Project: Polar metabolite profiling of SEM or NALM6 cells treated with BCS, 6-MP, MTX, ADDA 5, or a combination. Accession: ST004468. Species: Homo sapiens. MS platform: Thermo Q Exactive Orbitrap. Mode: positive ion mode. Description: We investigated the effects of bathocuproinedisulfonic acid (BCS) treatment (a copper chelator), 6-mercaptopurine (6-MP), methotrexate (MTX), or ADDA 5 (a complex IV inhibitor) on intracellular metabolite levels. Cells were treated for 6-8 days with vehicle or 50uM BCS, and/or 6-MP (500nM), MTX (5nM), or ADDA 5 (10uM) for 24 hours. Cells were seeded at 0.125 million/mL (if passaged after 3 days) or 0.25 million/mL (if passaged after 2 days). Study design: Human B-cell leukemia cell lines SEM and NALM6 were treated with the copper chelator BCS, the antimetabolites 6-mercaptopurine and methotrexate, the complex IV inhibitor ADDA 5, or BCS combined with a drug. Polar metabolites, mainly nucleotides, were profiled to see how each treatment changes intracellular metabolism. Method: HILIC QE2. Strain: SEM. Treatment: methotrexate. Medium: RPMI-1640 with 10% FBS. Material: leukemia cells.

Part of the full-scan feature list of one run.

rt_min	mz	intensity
3.20	135.081	2.2e5
3.20	142.123	2.2e5
3.20	147.092	1.9e5
3.20	297.108	1.9e5
3.20	253.082	1.5e5
3.22	141.066	6.1e5
3.22	168.011	2.4e5
3.22	86.073	2.0e5
3.22	199.083	1.4e5
3.22	166.061	1.3e5
3.25	103.050	1.6e5
3.27	498.880	1.9e5
3.27	305.303	1.6e5
3.27	198.185	1.4e5
3.27	123.041	1.3e5
3.27	399.250	1.2e5
3.30	239.139	2.8e5
3.30	157.170	2.5e5
3.30	141.102	2.0e5
3.30	161.096	1.4e5
3.30	140.071	1.2e5
3.32	257.113	1.8e5
3.32	380.167	1.8e5
3.32	303.071	1.7e5
3.32	266.113	1.7e5
3.32	172.060	1.5e5
3.32	82.065	1.5e5
3.32	244.081	1.3e5
3.35	163.050	1.3e5
3.37	289.091	9.7e5
3.37	311.073	3.9e5
3.37	239.114	1.3e5
3.40	126.055	3.5e5
3.40	99.068	3.0e5
3.40	185.103	2.8e5
3.40	185.083	2.6e5
3.40	144.982	2.1e5
3.40	159.067	1.3e5
3.42	100.112	4.3e5
3.42	329.097	2.3e5
3.42	311.087	1.8e5
3.42	241.082	1.2e5
3.44	186.089	3.3e5
3.44	159.076	2.1e5
3.44	269.113	1.8e5
3.47	76.039	1.3e6
3.47	86.084	8.3e5
3.47	171.113	5.9e5
3.47	207.074	4.5e5
3.47	169.061	1.5e5
3.47	171.124	1.3e5
3.49	139.087	6.4e5
3.49	156.991	1.8e5
3.49	211.089	1.4e5
3.52	878.876	1.1e6
3.52	288.071	1.0e6
3.52	301.102	9.4e5
3.52	466.907	9.4e5
3.52	152.071	8.2e5
3.52	482.905	8.1e5
3.52	142.050	6.0e5
3.52	910.848	4.7e5
3.52	120.068	4.7e5
3.52	373.124	3.7e5
3.52	279.058	3.7e5
3.52	905.893	3.5e5
3.52	121.040	3.3e5
3.52	158.154	3.2e5
3.52	445.108	2.9e5
3.52	548.010	2.2e5
3.52	134.060	2.1e5
3.52	190.050	2.0e5
3.52	747.572	1.7e5
3.52	484.901	1.6e5
3.52	382.070	1.5e5
3.52	421.335	1.4e5
3.54	873.921	1.3e6
3.54	306.081	8.0e5
3.54	193.078	3.4e5
3.54	100.039	3.4e5
3.54	144.066	2.8e5
3.54	704.577	2.2e5
3.54	459.993	1.8e5
3.54	270.315	1.3e5
3.57	113.075	2.7e5
3.57	113.066	2.6e5
3.59	124.096	3.0e5
3.59	474.009	2.9e5
3.59	126.087	1.7e5
3.59	206.066	1.5e5
3.62	233.151	2.2e5
3.62	210.135	2.0e5
3.62	270.097	1.8e5
3.62	249.145	1.6e5
3.62	191.129	1.5e5
3.64	114.068	2.9e5
3.64	179.027	2.7e5
3.64	115.039	2.1e5
3.64	109.063	1.8e5
3.66	124.051	8.2e5
3.66	99.068	5.2e5
3.66	341.036	4.0e5
3.66	210.099	3.2e5
3.66	180.077	2.8e5
3.66	196.108	2.3e5
3.66	166.061	2.3e5
3.66	200.093	2.2e5
3.66	71.060	2.2e5
3.66	238.130	1.9e5
3.66	139.123	1.8e5
3.66	235.130	1.7e5
3.66	200.103	1.6e5
3.66	195.135	1.6e5
3.66	348.014	1.6e5
3.66	212.114	1.6e5
3.66	169.145	1.5e5
3.66	141.113	1.5e5
3.66	151.050	1.4e5
3.66	160.072	1.4e5
3.66	126.074	1.2e5
3.69	82.053	1.3e6
3.69	115.050	1.2e6
3.69	127.087	1.1e6
3.69	107.060	1.1e6
3.69	131.034	8.8e5
3.69	97.063	6.8e5
3.69	359.108	4.6e5
3.69	86.073	2.3e5
3.69	235.007	2.2e5
3.69	143.101	2.1e5
3.69	124.101	1.9e5
3.69	80.049	1.8e5
3.71	452.928	5.2e5
3.71	846.903	3.5e5
3.71	214.071	3.4e5
3.71	269.046	3.2e5
3.71	165.066	3.2e5
3.71	199.027	2.7e5
3.71	150.055	2.5e5
3.71	442.912	1.7e5
3.71	209.013	1.4e5
3.71	184.061	1.3e5
3.74	260.113	2.1e5
3.74	116.071	1.9e5
3.74	150.113	1.9e5
3.76	168.066	1.2e6
3.76	202.071	2.3e5
3.79	174.076	6.1e5
3.79	186.076	5.9e5
3.79	262.092	2.7e5
3.79	126.087	1.4e5
3.81	214.090	3.2e5
3.81	272.999	2.9e5
3.81	246.061	2.1e5
3.81	735.571	1.8e5
3.81	790.620	1.6e5
3.81	797.622	1.5e5
3.81	144.085	1.5e5
3.81	260.076	1.4e5
3.81	747.572	1.2e5
3.83	162.076	4.4e5
3.86	171.076	7.7e5
3.86	428.951	2.8e5
3.86	847.906	1.5e5
3.86	111.493	1.3e5
3.88	124.051	7.7e5
3.88	324.017	4.5e5
3.88	153.066	3.7e5
3.88	99.068	3.2e5
3.88	513.020	2.8e5
3.88	271.092	2.7e5
3.88	258.073	1.7e5
3.88	306.006	1.6e5
3.91	232.081	1.4e6
3.91	342.028	4.2e5
3.91	230.066	2.4e5
3.91	255.098	2.1e5
3.93	196.061	2.6e5
3.93	140.034	1.5e5
3.93	137.090	1.3e5
3.95	186.087	2.5e5
3.95	238.130	1.9e5
3.95	157.072	1.4e5
3.95	98.060	1.3e5
3.98	99.068	4.6e5
3.98	154.050	4.5e5
3.98	252.108	3.5e5
3.98	173.082	2.0e5
3.98	166.117	1.7e5
3.98	163.133	1.6e5
3.98	110.060	1.5e5
3.98	233.151	1.5e5
3.98	205.120	1.4e5
3.98	143.093	1.4e5
3.98	214.109	1.3e5
4.00	359.054	2.0e5
4.00	167.101	1.4e5
4.03	184.072	2.9e5
4.05	150.113	1.9e5
4.05	191.129	1.3e5
4.05	420.318	1.2e5
4.08	104.071	9.5e5
4.08	257.063	2.0e5
4.08	215.066	1.6e5
4.10	155.045	2.2e5
4.10	178.123	1.2e5
4.12	139.050	6.0e5
4.12	207.088	2.3e5
4.12	270.090	2.1e5
4.12	341.097	2.0e5
4.12	250.130	1.8e5
4.12	163.050	1.7e5
4.12	211.083	1.7e5
4.12	295.049	1.6e5
4.12	221.103	1.6e5
4.12	227.103	1.6e5
4.12	270.054	1.5e5
4.12	240.109	1.5e5
4.12	113.082	1.4e5
4.12	235.130	1.3e5
4.12	203.093	1.3e5
4.12	251.114	1.3e5
4.15	103.050	1.8e5
4.17	73.076	1.3e6
4.17	74.096	7.8e5
4.17	102.066	6.6e5
4.17	113.107	2.1e5
4.17	132.077	1.8e5
4.17	199.083	1.4e5
4.20	157.097	4.8e5
4.20	449.968	3.9e5
4.20	445.952	3.3e5
4.20	412.936	3.1e5
4.20	746.569	1.9e5
4.20	89.997	1.8e5
4.20	187.071	1.7e5
4.20	434.934	1.7e5
4.22	130.050	5.4e5
4.22	841.948	5.2e5
4.22	411.944	3.0e5
4.22	816.930	2.8e5
4.24	137.059	3.8e5
4.24	303.071	2.5e5
4.24	124.124	2.3e5
4.24	89.995	1.5e5
4.27	433.330	1.5e5
4.29	124.103	2.7e5
4.29	98.074	2.5e5
4.29	125.093	2.4e5
4.29	70.065	1.3e5
4.32	146.092	2.3e5
4.32	225.098	1.9e5
4.32	362.974	1.6e5
4.34	341.036	3.6e5
4.34	141.102	2.2e5
4.34	234.098	2.1e5
4.34	218.139	1.9e5
4.34	163.112	1.4e5
4.34	318.037	1.4e5
4.34	297.065	1.3e5
4.34	193.043	1.3e5
4.37	217.082	2.1e5
4.37	127.039	1.8e5
4.37	126.087	1.6e5
4.39	124.096	2.8e5
4.39	446.003	2.7e5
4.39	181.061	1.5e5
4.39	398.976	1.4e5
4.41	99.079	1.5e6
4.41	139.074	1.4e6
4.41	101.035	1.3e6
4.41	194.104	5.3e5
4.41	151.087	5.0e5
4.41	72.068	5.0e5
4.41	86.084	3.7e5
4.41	150.066	3.5e5
4.41	149.095	3.4e5
4.41	189.114	3.3e5
4.41	82.048	2.7e5
4.41	241.082	2.4e5
4.41	127.098	2.4e5
4.41	223.119	2.3e5
4.41	224.114	2.2e5
4.41	199.071	2.2e5
4.41	169.061	1.9e5
4.41	97.040	1.9e5
4.41	233.114	1.6e5
4.41	201.098	1.6e5
4.41	250.130	1.5e5
4.41	199.984	1.5e5
4.41	71.060	1.4e5
4.41	151.050	1.4e5
4.41	157.072	1.4e5
4.41	254.096	1.2e5
4.44	112.051	1.4e6
4.44	76.039	1.2e6
4.44	107.060	1.2e6
4.44	100.087	8.8e5
4.44	96.068	6.2e5
4.44	86.073	2.3e5
4.44	174.090	1.9e5
4.44	159.067	1.5e5
4.44	270.054	1.4e5
4.44	167.045	1.4e5
4.44	249.146	1.3e5
4.44	395.995	1.3e5
4.44	169.145	1.3e5
4.49	286.092	2.6e5
4.49	281.099	2.3e5
4.49	233.151	2.0e5
4.49	244.081	1.8e5
4.49	235.130	1.4e5
4.49	285.094	1.4e5
4.51	793.963	1.8e5
4.53	221.121	2.1e5
4.53	241.154	1.9e5
4.53	210.135	1.7e5
4.53	244.190	1.6e5
4.53	141.113	1.5e5
4.56	259.092	4.9e5
4.56	245.113	2.8e5
4.56	216.124	2.2e5
4.56	252.109	1.6e5
4.56	128.034	1.4e5
4.56	221.115	1.2e5
4.58	73.076	1.4e6
4.58	168.113	3.7e5
4.58	135.080	2.2e5
4.58	112.095	1.8e5
4.58	125.107	1.4e5
4.58	157.108	1.3e5
4.58	127.061	1.3e5
4.61	278.087	3.7e5
4.61	291.060	1.4e5
4.61	266.059	1.2e5
4.65	437.021	1.8e5
4.65	297.065	1.5e5
4.65	279.091	1.3e5
4.68	290.058	1.0e6
4.68	341.037	1.2e5
4.70	433.330	1.6e5
4.70	200.184	1.3e5
4.75	192.087	1.0e6
4.75	89.997	4.3e5
4.75	396.979	2.1e5
4.75	149.064	1.8e5
4.75	158.045	1.7e5
4.75	147.092	1.4e5
4.75	146.980	1.2e5
4.80	180.065	3.0e5
4.80	230.113	1.4e5
4.80	150.128	1.3e5
4.80	71.060	1.3e5
4.82	791.966	8.4e5
4.82	86.084	2.8e5
4.82	483.043	2.3e5
4.82	202.090	1.4e5
4.82	90.055	1.3e5
4.85	452.021	9.9e5
4.85	126.087	1.7e5
4.85	176.109	1.4e5
4.85	200.093	1.3e5
4.87	82.053	1.3e6
4.87	99.068	4.0e5
4.87	124.123	2.7e5
4.87	187.180	2.6e5
4.87	82.048	2.1e5
4.90	172.106	1.2e6
4.90	176.106	1.2e5
4.92	167.090	6.3e5
4.94	111.081	5.8e5
4.94	287.087	3.5e5
4.94	544.033	1.5e5
4.94	166.050	1.4e5
4.94	103.054	1.4e5
4.94	434.935	1.4e5
4.94	152.108	1.3e5
4.97	225.069	1.5e6
4.97	418.961	1.4e6
4.97	73.076	1.2e6
4.97	128.101	1.1e6
4.97	126.101	1.1e6
4.97	814.933	1.0e6
4.97	193.108	8.1e5
4.97	170.092	8.0e5
4.97	131.082	6.4e5
4.97	319.020	6.2e5
4.97	139.087	6.0e5
4.97	379.972	5.0e5
4.97	182.092	4.9e5
4.97	209.103	4.8e5
4.97	184.108	4.7e5
4.97	145.097	4.3e5
4.97	236.114	4.0e5
4.97	267.043	3.8e5
4.97	280.075	3.5e5
4.97	194.092	3.4e5
4.97	118.065	3.3e5
4.97	221.103	2.9e5
4.97	223.119	2.8e5
